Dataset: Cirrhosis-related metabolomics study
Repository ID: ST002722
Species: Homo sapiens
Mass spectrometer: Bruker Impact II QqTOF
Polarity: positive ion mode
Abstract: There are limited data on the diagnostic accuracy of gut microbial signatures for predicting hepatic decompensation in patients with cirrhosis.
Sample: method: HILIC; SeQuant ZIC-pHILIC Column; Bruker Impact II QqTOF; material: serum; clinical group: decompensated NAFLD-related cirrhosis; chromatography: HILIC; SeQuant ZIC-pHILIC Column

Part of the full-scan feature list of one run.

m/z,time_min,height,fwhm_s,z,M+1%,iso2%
469.320,6.03,1.3e3,47,-,-,-
584.353,6.03,1.2e3,35,-,-,-
125.075,6.03,1.2e3,47,-,-,-
103.115,6.03,1.2e3,70,-,-,-
221.098,6.03,1.0e3,12,-,-,-
668.384,6.03,9.6e2,26,-,-,-
572.351,6.03,8.1e2,41,-,-,-
602.274,6.03,5.9e2,18,-,-,-
393.247,6.08,2.0e3,83,-,-,-
437.272,6.08,1.1e3,80,-,-,-
548.379,6.08,8.7e2,77,-,-,-
614.395,6.08,8.2e2,29,2,74,-
603.276,6.08,8.1e2,29,-,-,-
910.548,6.08,7.9e2,15,-,-,-
599.252,6.08,6.7e2,21,-,-,-
419.260,6.08,5.3e2,47,-,-,-
527.256,6.08,4.9e2,14,-,-,-
824.500,6.08,4.6e2,20,-,-,-
527.386,6.08,4.4e2,38,-,-,-
680.395,6.08,4.4e2,35,-,-,-
163.079,6.08,4.1e2,21,-,-,-
939.357,6.12,1.0e3,20,-,-,-
794.487,6.12,1.0e3,32,-,-,-
573.385,6.12,1.0e3,14,-,-,-
685.430,6.12,9.6e2,32,-,-,-
511.369,6.12,8.6e2,29,-,-,-
461.280,6.12,7.2e2,29,-,-,-
810.612,6.12,5.0e2,44,-,-,-
991.680,6.17,1.2e3,38,-,-,-
629.268,6.17,1.1e3,35,-,-,-
790.466,6.17,1.1e3,49,1,76,-
939.344,6.17,9.3e2,40,-,-,-
598.301,6.17,6.7e2,23,-,-,-
191.169,6.17,6.6e2,83,-,-,-
302.106,6.17,6.4e2,41,-,-,-
285.129,6.17,5.8e2,17,-,-,-
727.441,6.17,5.7e2,41,-,-,-
585.354,6.17,5.7e2,29,-,-,-
435.257,6.22,1.8e3,86,1,45,-
563.308,6.22,1.7e3,23,1,27,-
428.283,6.22,1.5e3,83,1,39,-
777.306,6.22,1.5e3,62,-,-,-
642.393,6.22,1.3e3,53,-,-,-
302.128,6.22,1.2e3,72,-,-,-
508.347,6.22,9.9e2,29,-,-,-
114.095,6.22,4.2e2,23,-,-,-
545.351,6.27,2.3e3,73,-,-,-
230.144,6.27,1.9e3,17,-,-,-
796.459,6.27,1.6e3,56,1,54,-
386.179,6.27,1.2e3,15,-,-,-
344.195,6.27,1.0e3,17,-,-,-
818.493,6.27,6.9e2,26,-,-,-
602.352,6.27,5.5e2,20,-,-,-
481.356,6.27,5.2e2,38,-,-,-
172.138,6.32,2.2e3,17,-,-,-
372.160,6.32,2.1e3,15,-,-,-
445.214,6.32,1.7e3,20,-,-,-
69.036,6.32,1.6e3,12,-,-,-
99.047,6.32,1.5e3,12,-,-,-
134.085,6.32,1.3e3,9,-,-,-
165.080,6.32,8.4e2,15,-,-,-
586.288,6.32,8.3e2,31,-,-,-
419.265,6.32,7.7e2,51,-,-,-
785.592,6.32,7.0e2,20,-,-,-
155.979,6.32,6.7e2,20,-,-,-
409.244,6.32,6.2e2,35,-,-,-
727.456,6.32,5.2e2,26,-,-,-
681.252,6.32,5.1e2,20,-,-,-
808.500,6.32,4.8e2,29,-,-,-
283.109,6.37,1.5e3,12,-,-,-
430.204,6.37,9.6e2,17,-,-,-
783.579,6.37,9.1e2,80,-,-,-
217.124,6.37,8.8e2,23,-,-,-
692.366,6.37,7.5e2,52,-,-,-
732.562,6.37,7.3e2,88,-,-,-
807.585,6.37,4.3e2,15,-,-,-
821.275,6.41,1.0e3,43,1,52,-
692.356,6.41,9.9e2,26,-,-,-
417.247,6.41,9.3e2,77,-,-,-
319.134,6.41,8.6e2,74,-,-,-
469.179,6.41,8.2e2,29,-,-,-
656.255,6.41,5.7e2,46,-,-,-
461.300,6.41,5.3e2,23,-,-,-
708.418,6.41,4.5e2,29,-,-,-
508.383,6.46,2.4e3,89,-,-,-
452.283,6.46,1.7e3,80,-,-,-
411.257,6.46,1.6e3,83,-,-,-
147.080,6.46,1.6e3,26,-,-,-
662.419,6.46,1.5e3,17,-,-,-
205.069,6.46,1.3e3,29,-,-,-
890.410,6.46,4.9e2,37,-,-,-
935.329,6.51,1.4e3,43,1,56,-
377.150,6.51,1.3e3,12,-,-,-
379.156,6.51,8.0e2,31,-,-,-
233.153,6.51,7.0e2,37,-,-,-
415.218,6.51,6.2e2,43,-,-,-
542.337,6.51,3.8e2,26,-,-,-
590.243,6.56,1.9e3,23,1,46,-
480.351,6.56,1.7e3,86,-,-,-
206.123,6.56,1.5e3,14,-,-,-
341.218,6.56,1.4e3,14,-,-,-
508.345,6.56,6.9e2,28,-,-,-
602.360,6.56,5.8e2,26,-,-,-
394.249,6.56,5.4e2,55,-,-,-
521.303,6.56,5.2e2,26,-,-,-
691.359,6.61,1.9e3,37,-,-,-
572.370,6.61,1.4e3,52,-,-,-
632.382,6.61,1.0e3,23,-,-,-
516.838,6.61,9.6e2,23,-,-,-
889.405,6.61,9.3e2,59,-,-,-
785.600,6.61,8.4e2,77,-,-,-
443.198,6.61,7.4e2,14,-,-,-
194.124,6.61,5.5e2,26,-,-,-
180.093,6.66,1.9e3,14,-,-,-
641.373,6.66,1.2e3,42,-,-,-
722.291,6.66,9.9e2,33,-,-,-
660.402,6.66,7.6e2,31,-,-,-
607.273,6.66,7.0e2,11,-,-,-
478.203,6.66,6.7e2,20,-,-,-
617.263,6.66,6.3e2,40,-,-,-
84.084,6.66,4.9e2,55,-,-,-
144.069,6.70,1.9e3,28,-,-,-
648.404,6.70,1.8e3,23,1,52,-
149.085,6.70,1.5e3,11,-,-,-
517.337,6.70,1.4e3,67,-,-,-
687.234,6.70,1.0e3,11,-,-,-
509.386,6.70,9.6e2,74,-,-,-
787.617,6.70,9.3e2,43,-,-,-
565.360,6.70,9.0e2,28,2,80,-
628.393,6.70,8.4e2,14,-,-,-
516.834,6.70,8.1e2,31,-,-,-
208.138,6.70,6.5e2,14,-,-,-
494.195,6.70,5.6e2,26,-,-,-
584.272,6.70,5.2e2,40,-,-,-
649.257,6.70,5.1e2,30,-,-,-
158.085,6.74,1.6e3,26,-,-,-
331.135,6.74,7.7e2,14,-,-,-
453.286,6.74,7.4e2,64,-,-,-
572.871,6.74,7.3e2,36,-,-,-
734.583,6.74,6.2e2,60,-,-,-
689.568,6.74,5.9e2,74,-,-,-
113.064,6.74,5.9e2,55,-,-,-
477.158,6.79,2.2e3,104,1,29,-
162.080,6.79,2.0e3,19,-,-,-
186.118,6.79,1.7e3,14,-,-,-
627.907,6.79,1.0e3,17,-,-,-
420.166,6.79,7.2e2,14,-,-,-
530.837,6.79,6.7e2,20,-,-,-
586.873,6.79,5.9e2,23,-,-,-
155.978,6.79,5.5e2,22,-,-,-
633.392,6.79,4.5e2,29,-,-,-
128.074,6.84,1.4e3,17,-,-,-
333.151,6.84,1.2e3,42,-,-,-
116.074,6.84,1.1e3,74,-,-,-
621.404,6.84,8.2e2,36,-,-,-
145.036,6.84,8.0e2,13,-,-,-
626.899,6.84,7.6e2,26,-,-,-
617.272,6.84,7.4e2,45,-,-,-
508.821,6.84,7.0e2,20,-,-,-
311.206,6.84,5.9e2,26,-,-,-
564.356,6.84,5.9e2,33,-,-,-
494.201,6.84,5.5e2,13,-,-,-
540.373,6.84,5.2e2,13,-,-,-
168.072,6.84,5.1e2,19,-,-,-
738.459,6.84,4.0e2,22,-,-,-
296.122,6.89,1.2e3,42,-,-,-
206.089,6.89,9.5e2,16,-,-,-
571.363,6.89,8.2e2,34,-,-,-
636.418,6.89,7.3e2,26,-,-,-
691.950,6.89,6.4e2,16,2,103,-
144.986,6.89,6.1e2,65,-,-,-
606.242,6.89,5.2e2,13,-,-,-
675.355,6.89,5.1e2,16,-,-,-
519.332,6.89,4.6e2,22,-,-,-
271.098,6.94,2.0e3,12,-,-,-
298.103,6.94,1.3e3,39,-,-,-
495.169,6.94,8.9e2,108,-,-,-
674.275,6.94,7.6e2,19,-,-,-
684.382,6.94,4.8e2,22,-,-,-
747.485,6.94,4.5e2,13,-,-,-
351.160,6.94,4.0e2,16,-,-,-
281.111,6.99,2.1e3,13,-,-,-
485.276,6.99,1.3e3,16,-,-,-
676.558,6.99,6.0e2,121,-,-,-
585.362,6.99,4.5e2,30,-,-,-
246.212,7.02,1.6e3,123,-,-,-
167.096,7.02,1.1e3,10,-,-,-
235.113,7.02,1.1e3,25,-,-,-
283.109,7.02,8.7e2,16,-,-,-
821.273,7.02,7.1e2,21,-,-,-
658.232,7.02,7.1e2,19,-,-,-
788.443,7.02,4.7e2,19,-,-,-
762.401,7.07,1.2e3,8,-,-,-
586.371,7.07,1.1e3,24,1,57,-
709.365,7.07,7.0e2,13,-,-,-
729.596,7.07,6.1e2,25,-,-,-
597.303,7.11,6.6e2,19,-,-,-
686.394,7.11,1.3e3,8,1,36,-
483.352,7.11,1.1e3,43,-,-,-
119.039,7.11,6.8e2,11,-,-,-
